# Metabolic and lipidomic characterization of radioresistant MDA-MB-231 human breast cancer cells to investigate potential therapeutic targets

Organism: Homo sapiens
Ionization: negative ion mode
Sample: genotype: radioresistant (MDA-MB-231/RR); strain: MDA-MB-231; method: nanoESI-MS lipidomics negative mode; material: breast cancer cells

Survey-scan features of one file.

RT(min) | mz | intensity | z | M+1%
1.42 | 758.0 | 4.9e3 | - | -
1.42 | 833.7 | 3.9e3 | - | -
1.42 | 745.6 | 3.4e3 | - | -
1.42 | 888.7 | 2.9e3 | - | -
1.42 | 767.5 | 2.7e3 | - | -
1.42 | 512.1 | 2.7e3 | - | -
1.42 | 558.1 | 4.3e3 | - | -
1.42 | 718.6 | 6.4e3 | - | -
1.42 | 819.7 | 4.0e3 | 1 | 69
1.43 | 758.2 | 4.8e3 | - | -
1.43 | 616.6 | 4.5e3 | - | -
1.43 | 508.7 | 4.3e3 | - | -
1.43 | 784.3 | 4.2e3 | - | -
1.43 | 532.9 | 2.9e3 | - | -
1.43 | 809.0 | 5.4e3 | - | -
1.43 | 566.8 | 4.7e3 | - | -
1.43 | 775.5 | 4.0e3 | - | -
1.43 | 615.1 | 3.3e3 | - | -
1.43 | 767.6 | 2.7e3 | - | -
1.43 | 1038.4 | 2.7e3 | - | -
1.43 | 511.0 | 6.5e3 | - | -
1.43 | 550.2 | 4.9e3 | - | -
1.43 | 595.0 | 4.6e3 | - | -
1.43 | 1068.2 | 3.8e3 | - | -
1.43 | 606.1 | 3.7e3 | - | -
1.43 | 783.2 | 3.1e3 | - | -
1.43 | 749.8 | 3.1e3 | - | -
1.43 | 623.0 | 2.8e3 | - | -
1.43 | 656.1 | 2.7e3 | - | -
1.43 | 818.4 | 6.5e3 | - | -
1.43 | 592.4 | 4.8e3 | - | -
1.43 | 557.3 | 4.7e3 | - | -
1.43 | 551.2 | 3.6e3 | - | -
1.43 | 1063.7 | 3.4e3 | - | -
1.43 | 832.6 | 3.2e3 | - | -
1.44 | 624.0 | 3.0e3 | - | -
1.44 | 810.6 | 3.0e3 | - | -
1.44 | 716.6 | 2.9e3 | - | -
1.44 | 837.6 | 2.7e3 | - | -
1.44 | 632.8 | 4.4e3 | - | -
1.44 | 1065.5 | 3.9e3 | - | -
1.44 | 805.8 | 3.8e3 | - | -
1.44 | 576.5 | 3.8e3 | - | -
1.44 | 832.2 | 3.5e3 | - | -
1.44 | 581.7 | 3.4e3 | - | -
1.44 | 581.1 | 3.3e3 | - | -
1.44 | 639.6 | 3.0e3 | - | -
1.44 | 792.5 | 2.8e3 | - | -
1.44 | 657.3 | 2.8e3 | - | -
1.44 | 820.4 | 2.7e3 | - | -
1.44 | 558.9 | 7.2e3 | - | -
1.44 | 637.0 | 3.1e3 | - | -
1.44 | 539.2 | 6.0e3 | - | -
1.44 | 565.7 | 5.5e3 | - | -
1.44 | 576.0 | 5.2e3 | - | -
1.44 | 578.4 | 4.9e3 | - | -
1.44 | 790.6 | 4.6e3 | 1 | 47
1.44 | 630.2 | 3.6e3 | - | -
1.44 | 595.9 | 5.2e3 | - | -
1.44 | 806.6 | 4.6e3 | - | -
1.44 | 833.4 | 4.1e3 | - | -
1.44 | 806.3 | 4.0e3 | - | -
1.44 | 1062.5 | 3.2e3 | - | -
1.44 | 721.6 | 3.0e3 | - | -
1.44 | 777.5 | 2.7e3 | - | -
1.45 | 887.6 | 6.0e3 | - | -
1.45 | 806.8 | 5.2e3 | - | -
1.45 | 1062.5 | 3.7e3 | - | -
1.45 | 1086.4 | 2.8e3 | 1 | 102
1.45 | 886.6 | 5.9e3 | - | -
1.45 | 567.1 | 5.2e3 | - | -
1.45 | 595.1 | 5.0e3 | - | -
1.45 | 575.7 | 3.8e3 | - | -
1.45 | 549.1 | 3.6e3 | - | -
1.45 | 764.4 | 3.4e3 | - | -
1.45 | 580.6 | 4.0e3 | - | -
1.45 | 1066.8 | 3.8e3 | 1 | 72
1.45 | 634.2 | 3.1e3 | - | -
1.45 | 605.0 | 3.0e3 | - | -
1.45 | 693.5 | 2.8e3 | - | -
1.45 | 583.4 | 7.1e3 | - | -
1.45 | 560.8 | 6.7e3 | - | -
1.45 | 592.2 | 5.8e3 | - | -
1.45 | 790.4 | 5.0e3 | - | -
1.45 | 590.5 | 3.4e3 | - | -
1.45 | 634.7 | 3.2e3 | - | -
1.45 | 1062.8 | 3.2e3 | - | -
1.45 | 604.4 | 2.9e3 | - | -
1.45 | 561.7 | 7.0e3 | - | -
1.45 | 540.1 | 3.5e3 | - | -
1.45 | 772.5 | 3.0e3 | - | -
1.45 | 1039.3 | 2.9e3 | - | -
1.45 | 744.6 | 2.9e3 | - | -
1.45 | 666.2 | 2.9e3 | - | -
1.46 | 582.4 | 6.9e3 | - | -
1.46 | 759.7 | 6.7e3 | - | -
1.46 | 556.9 | 5.2e3 | - | -
1.46 | 805.7 | 3.9e3 | - | -
1.46 | 551.1 | 3.7e3 | - | -
1.46 | 883.6 | 3.1e3 | - | -
1.46 | 1064.2 | 3.0e3 | - | -
1.46 | 1058.6 | 2.8e3 | - | -
1.46 | 606.2 | 4.0e3 | - | -
1.46 | 792.5 | 3.4e3 | - | -
1.46 | 629.9 | 3.4e3 | - | -
1.46 | 578.1 | 6.4e3 | - | -
1.46 | 1069.5 | 3.4e3 | - | -
1.46 | 888.6 | 2.9e3 | - | -
1.46 | 609.8 | 6.1e3 | - | -
1.46 | 784.2 | 4.7e3 | - | -
1.46 | 1042.4 | 3.3e3 | - | -
1.46 | 1056.5 | 2.7e3 | 1 | 90
1.47 | 534.4 | 5.3e3 | - | -
1.47 | 609.6 | 4.8e3 | - | -
1.47 | 511.1 | 4.7e3 | - | -
1.47 | 600.0 | 4.0e3 | - | -
1.47 | 719.8 | 3.1e3 | - | -
1.47 | 776.6 | 3.7e3 | - | -
1.47 | 1058.8 | 2.9e3 | 1 | 65
1.47 | 635.0 | 2.9e3 | - | -
1.47 | 579.4 | 2.8e3 | - | -
1.47 | 548.7 | 2.7e3 | - | -
1.47 | 886.6 | 6.8e3 | - | -
1.47 | 596.2 | 5.4e3 | - | -
1.47 | 750.6 | 4.7e3 | - | -
1.47 | 632.7 | 4.3e3 | - | -
1.47 | 1040.6 | 3.9e3 | - | -
1.47 | 598.1 | 3.6e3 | - | -
1.47 | 539.7 | 3.5e3 | - | -
1.47 | 804.4 | 3.1e3 | - | -
1.47 | 867.4 | 2.9e3 | - | -
1.47 | 693.5 | 2.8e3 | - | -
1.47 | 748.7 | 5.9e3 | - | -
1.47 | 886.3 | 4.2e3 | - | -
1.47 | 614.4 | 3.8e3 | - | -
1.47 | 722.5 | 3.8e3 | - | -
1.47 | 618.0 | 3.1e3 | - | -
1.47 | 1012.6 | 2.9e3 | - | -
1.47 | 865.6 | 2.8e3 | - | -
1.48 | 558.6 | 6.6e3 | - | -
1.48 | 509.1 | 5.9e3 | - | -
1.48 | 834.5 | 4.3e3 | - | -
1.48 | 639.8 | 3.4e3 | - | -
1.48 | 634.2 | 3.0e3 | - | -
1.48 | 509.1 | 6.2e3 | - | -
1.48 | 568.0 | 5.9e3 | - | -
1.48 | 589.1 | 4.8e3 | - | -
1.48 | 630.7 | 4.3e3 | - | -
1.48 | 721.5 | 3.7e3 | - | -
1.48 | 568.5 | 3.5e3 | - | -
1.48 | 762.1 | 3.1e3 | - | -
1.48 | 618.2 | 3.0e3 | - | -
1.48 | 806.2 | 4.2e3 | - | -
1.48 | 641.3 | 3.5e3 | - | -
1.48 | 1013.6 | 2.8e3 | - | -
1.48 | 759.8 | 7.2e3 | - | -
1.48 | 718.5 | 5.7e3 | - | -
1.48 | 1069.5 | 3.2e3 | - | -
1.48 | 556.2 | 3.0e3 | - | -
1.48 | 577.2 | 2.8e3 | - | -
1.48 | 812.5 | 2.7e3 | - | -
1.48 | 578.2 | 6.6e3 | - | -
1.48 | 590.1 | 5.3e3 | - | -
1.48 | 863.6 | 4.9e3 | - | -
1.48 | 592.2 | 4.8e3 | - | -
1.48 | 630.7 | 4.7e3 | - | -
1.48 | 784.1 | 3.9e3 | - | -
1.48 | 510.2 | 3.0e3 | - | -
1.48 | 626.1 | 3.0e3 | - | -
1.48 | 1014.2 | 2.7e3 | - | -
1.49 | 747.7 | 5.2e3 | - | -
1.49 | 819.4 | 4.6e3 | - | -
1.49 | 642.1 | 3.1e3 | - | -
1.49 | 612.2 | 6.7e3 | - | -
1.49 | 612.5 | 5.9e3 | - | -
1.49 | 607.4 | 5.0e3 | - | -
1.49 | 567.4 | 3.7e3 | - | -
1.49 | 1089.2 | 2.9e3 | - | -
1.49 | 790.9 | 2.8e3 | - | -
1.49 | 835.6 | 5.3e3 | - | -
1.49 | 1041.8 | 3.1e3 | - | -
1.49 | 508.5 | 3.0e3 | - | -
1.49 | 484.3 | 2.7e3 | - | -
1.49 | 750.5 | 4.5e3 | - | -
1.49 | 511.0 | 4.5e3 | - | -
1.49 | 540.2 | 3.6e3 | - | -
1.49 | 762.3 | 3.6e3 | - | -
1.49 | 625.9 | 3.3e3 | 1 | 62
1.49 | 773.6 | 2.8e3 | - | -
1.49 | 819.1 | 2.8e3 | - | -
1.49 | 597.0 | 2.7e3 | - | -
1.49 | 616.0 | 6.7e3 | - | -
1.49 | 789.4 | 6.2e3 | - | -
1.49 | 558.9 | 6.2e3 | - | -
1.49 | 806.3 | 4.3e3 | - | -
1.49 | 805.5 | 3.9e3 | - | -
1.49 | 533.2 | 3.1e3 | - | -
1.49 | 605.9 | 2.9e3 | - | -
1.49 | 523.3 | 2.9e3 | - | -
1.50 | 582.1 | 4.9e3 | - | -
1.50 | 1067.3 | 4.4e3 | - | -
1.50 | 774.5 | 4.3e3 | - | -
1.50 | 749.5 | 3.6e3 | - | -
1.50 | 569.1 | 3.2e3 | - | -
1.50 | 861.5 | 5.0e3 | - | -
1.50 | 605.3 | 3.6e3 | - | -
1.50 | 693.7 | 3.0e3 | - | -
1.50 | 792.4 | 2.9e3 | 1 | 69
1.50 | 621.9 | 2.7e3 | - | -
1.50 | 610.2 | 6.9e3 | - | -
1.50 | 760.8 | 6.2e3 | - | -
1.50 | 775.5 | 4.2e3 | - | -
1.50 | 579.2 | 3.7e3 | - | -
1.50 | 1066.2 | 3.5e3 | - | -
1.50 | 592.1 | 6.2e3 | - | -
1.50 | 593.6 | 4.5e3 | - | -
1.50 | 810.0 | 4.0e3 | - | -
1.50 | 510.7 | 3.8e3 | - | -
1.50 | 774.5 | 3.8e3 | - | -
1.50 | 1066.8 | 3.3e3 | - | -
1.50 | 831.4 | 3.3e3 | - | -
1.50 | 533.0 | 3.0e3 | - | -
1.50 | 1014.4 | 2.9e3 | - | -
1.51 | 556.7 | 5.8e3 | - | -
1.51 | 833.6 | 4.1e3 | - | -
1.51 | 567.3 | 3.9e3 | - | -
1.51 | 548.9 | 3.4e3 | - | -
1.51 | 631.2 | 3.2e3 | - | -
1.51 | 1036.5 | 2.8e3 | - | -
1.51 | 628.3 | 2.7e3 | - | -
1.51 | 807.3 | 6.8e3 | - | -
1.51 | 613.9 | 5.5e3 | - | -
1.51 | 818.4 | 5.4e3 | - | -
1.51 | 550.3 | 3.8e3 | - | -
1.51 | 590.1 | 6.2e3 | - | -
1.51 | 1040.7 | 3.9e3 | 1 | 74
1.51 | 591.9 | 3.6e3 | - | -
1.51 | 836.7 | 3.3e3 | - | -
1.51 | 792.4 | 3.0e3 | - | -
1.51 | 719.6 | 4.2e3 | - | -
1.51 | 576.1 | 4.1e3 | - | -
1.51 | 766.7 | 3.8e3 | - | -
1.51 | 593.2 | 3.3e3 | - | -
1.51 | 789.4 | 6.7e3 | - | -
1.51 | 607.4 | 5.7e3 | - | -
1.51 | 631.0 | 4.4e3 | - | -
1.51 | 617.1 | 4.1e3 | - | -
1.51 | 832.3 | 3.7e3 | - | -
1.51 | 1065.6 | 3.4e3 | - | -
1.51 | 604.9 | 3.4e3 | - | -
1.51 | 1088.6 | 2.8e3 | - | -
1.51 | 816.6 | 2.7e3 | - | -
1.52 | 566.4 | 6.7e3 | - | -
1.52 | 596.0 | 5.4e3 | - | -
1.52 | 722.5 | 4.6e3 | - | -
1.52 | 863.6 | 4.5e3 | - | -
1.52 | 577.4 | 3.8e3 | - | -
1.52 | 606.0 | 3.6e3 | - | -
1.52 | 776.5 | 3.5e3 | - | -
1.52 | 844.5 | 3.1e3 | - | -
1.52 | 747.2 | 4.4e3 | - | -
1.52 | 597.2 | 4.1e3 | - | -
1.52 | 1038.7 | 3.2e3 | - | -
1.52 | 618.4 | 3.0e3 | - | -
1.52 | 600.0 | 3.7e3 | - | -
1.52 | 600.1 | 3.6e3 | - | -
1.52 | 767.6 | 3.3e3 | - | -
1.52 | 716.5 | 2.7e3 | - | -
1.52 | 790.4 | 6.0e3 | - | -
1.52 | 833.5 | 3.8e3 | - | -
1.52 | 1067.1 | 3.6e3 | - | -
1.52 | 816.4 | 3.2e3 | - | -
1.52 | 635.0 | 3.2e3 | - | -
1.52 | 762.6 | 3.0e3 | - | -
1.52 | 626.3 | 2.9e3 | - | -
1.52 | 578.0 | 7.1e3 | - | -
1.52 | 610.1 | 7.0e3 | - | -
1.52 | 718.6 | 6.1e3 | - | -
1.52 | 616.1 | 5.6e3 | - | -
1.52 | 831.6 | 4.1e3 | - | -
1.52 | 819.6 | 3.7e3 | - | -
1.52 | 549.3 | 3.5e3 | - | -
1.52 | 864.6 | 3.4e3 | 1 | 75
1.52 | 721.5 | 3.3e3 | - | -
1.52 | 861.6 | 3.3e3 | 1 | 62
1.52 | 1061.5 | 3.1e3 | - | -
1.52 | 1037.4 | 3.0e3 | - | -
1.53 | 561.3 | 7.2e3 | - | -
1.53 | 592.5 | 4.5e3 | - | -
1.53 | 720.7 | 3.5e3 | - | -
1.53 | 579.6 | 3.1e3 | - | -
1.53 | 693.5 | 3.1e3 | - | -
1.53 | 1063.3 | 2.7e3 | - | -
1.53 | 537.7 | 5.7e3 | - | -
1.53 | 534.5 | 5.1e3 | - | -
1.53 | 1066.5 | 4.0e3 | - | -
1.53 | 836.4 | 3.9e3 | - | -
1.53 | 591.0 | 3.7e3 | - | -
1.53 | 1012.7 | 2.7e3 | - | -
1.53 | 596.2 | 6.5e3 | - | -
1.53 | 538.9 | 5.8e3 | - | -
1.53 | 509.2 | 5.2e3 | - | -
1.53 | 883.6 | 4.0e3 | - | -
1.53 | 551.4 | 3.7e3 | - | -
1.53 | 633.4 | 2.8e3 | - | -
1.53 | 596.6 | 4.4e3 | - | -
1.53 | 762.4 | 3.4e3 | 1 | 46
1.53 | 579.0 | 3.4e3 | - | -
1.53 | 862.5 | 2.8e3 | - | -
1.54 | 611.5 | 5.4e3 | - | -
1.54 | 556.9 | 4.9e3 | - | -
1.54 | 1087.3 | 3.6e3 | - | -
1.54 | 1039.4 | 3.3e3 | - | -
1.54 | 745.6 | 3.3e3 | - | -
1.54 | 618.1 | 2.9e3 | - | -
1.54 | 789.1 | 6.4e3 | - | -
1.54 | 748.5 | 6.3e3 | - | -
1.54 | 888.7 | 3.9e3 | 1 | 43
1.54 | 789.7 | 5.3e3 | - | -
1.54 | 835.5 | 5.2e3 | - | -
1.54 | 863.6 | 4.8e3 | - | -
1.54 | 511.1 | 4.4e3 | - | -
1.54 | 633.2 | 3.8e3 | - | -
1.54 | 716.5 | 3.5e3 | - | -
1.54 | 1065.7 | 3.3e3 | - | -
1.54 | 533.1 | 3.1e3 | - | -
1.54 | 722.7 | 3.0e3 | - | -
1.54 | 606.8 | 6.6e3 | - | -
1.54 | 806.1 | 3.8e3 | - | -
1.54 | 805.7 | 3.8e3 | - | -
1.54 | 614.9 | 3.7e3 | - | -
1.54 | 597.4 | 3.3e3 | - | -
1.54 | 1014.5 | 3.1e3 | - | -
1.54 | 639.1 | 3.1e3 | - | -
1.54 | 637.1 | 2.9e3 | - | -
1.54 | 632.2 | 4.5e3 | - | -
1.54 | 598.2 | 3.9e3 | - | -
1.54 | 581.2 | 3.8e3 | - | -
1.54 | 1086.9 | 2.8e3 | - | -
1.54 | 1038.3 | 2.7e3 | - | -
1.55 | 559.4 | 5.9e3 | - | -
1.55 | 568.2 | 5.3e3 | - | -
1.55 | 598.0 | 4.4e3 | - | -
1.55 | 567.4 | 4.4e3 | - | -
1.55 | 773.5 | 3.2e3 | - | -
1.55 | 1038.5 | 3.0e3 | - | -
1.55 | 666.2 | 3.0e3 | - | -
1.55 | 864.6 | 2.9e3 | - | -
1.55 | 539.2 | 6.3e3 | - | -
1.55 | 718.6 | 6.1e3 | - | -
1.55 | 606.4 | 5.3e3 | - | -
1.55 | 633.0 | 3.7e3 | - | -
1.55 | 1089.4 | 2.9e3 | 1 | 79
1.55 | 883.6 | 2.9e3 | - | -
1.55 | 588.1 | 5.8e3 | - | -
1.55 | 790.1 | 4.1e3 | - | -
1.55 | 552.1 | 4.0e3 | - | -
1.55 | 1068.5 | 3.2e3 | 1 | 73
1.55 | 759.4 | 5.3e3 | - | -
1.55 | 550.2 | 5.1e3 | - | -
1.55 | 722.5 | 4.0e3 | - | -
1.55 | 820.4 | 3.4e3 | - | -
1.55 | 861.8 | 3.3e3 | - | -
1.55 | 864.8 | 3.0e3 | - | -
1.55 | 1043.2 | 2.8e3 | - | -
1.55 | 1064.7 | 3.9e3 | - | -
1.55 | 774.5 | 3.7e3 | - | -
1.55 | 511.4 | 3.7e3 | - | -
1.55 | 784.5 | 3.6e3 | - | -
1.55 | 844.4 | 3.2e3 | - | -
1.55 | 600.8 | 2.9e3 | - | -
1.55 | 865.5 | 2.9e3 | - | -
1.56 | 887.6 | 5.9e3 | - | -
1.56 | 834.5 | 4.2e3 | - | -
1.56 | 764.5 | 3.7e3 | 1 | 64
1.56 | 577.0 | 3.4e3 | - | -
1.56 | 791.5 | 2.8e3 | - | -
1.56 | 886.6 | 6.5e3 | - | -
1.56 | 808.8 | 5.8e3 | - | -
1.56 | 632.6 | 4.2e3 | - | -
1.56 | 887.2 | 2.7e3 | - | -
1.56 | 633.0 | 4.3e3 | - | -
1.56 | 552.1 | 4.0e3 | - | -
1.56 | 1042.6 | 3.2e3 | - | -
1.56 | 548.2 | 2.9e3 | - | -
1.56 | 561.8 | 6.8e3 | - | -
1.56 | 818.4 | 5.8e3 | - | -
1.56 | 1012.2 | 2.9e3 | 1 | 91
1.56 | 1059.6 | 2.7e3 | - | -
1.57 | 559.1 | 6.9e3 | - | -
1.57 | 580.1 | 5.3e3 | - | -
1.57 | 758.1 | 4.7e3 | - | -
1.57 | 591.8 | 3.5e3 | - | -
1.57 | 576.7 | 3.1e3 | - | -
1.57 | 578.7 | 3.0e3 | - | -
1.57 | 747.7 | 6.1e3 | - | -
1.57 | 560.7 | 5.9e3 | - | -
1.57 | 616.2 | 5.6e3 | - | -
1.57 | 607.6 | 5.2e3 | - | -
1.57 | 861.6 | 4.4e3 | - | -
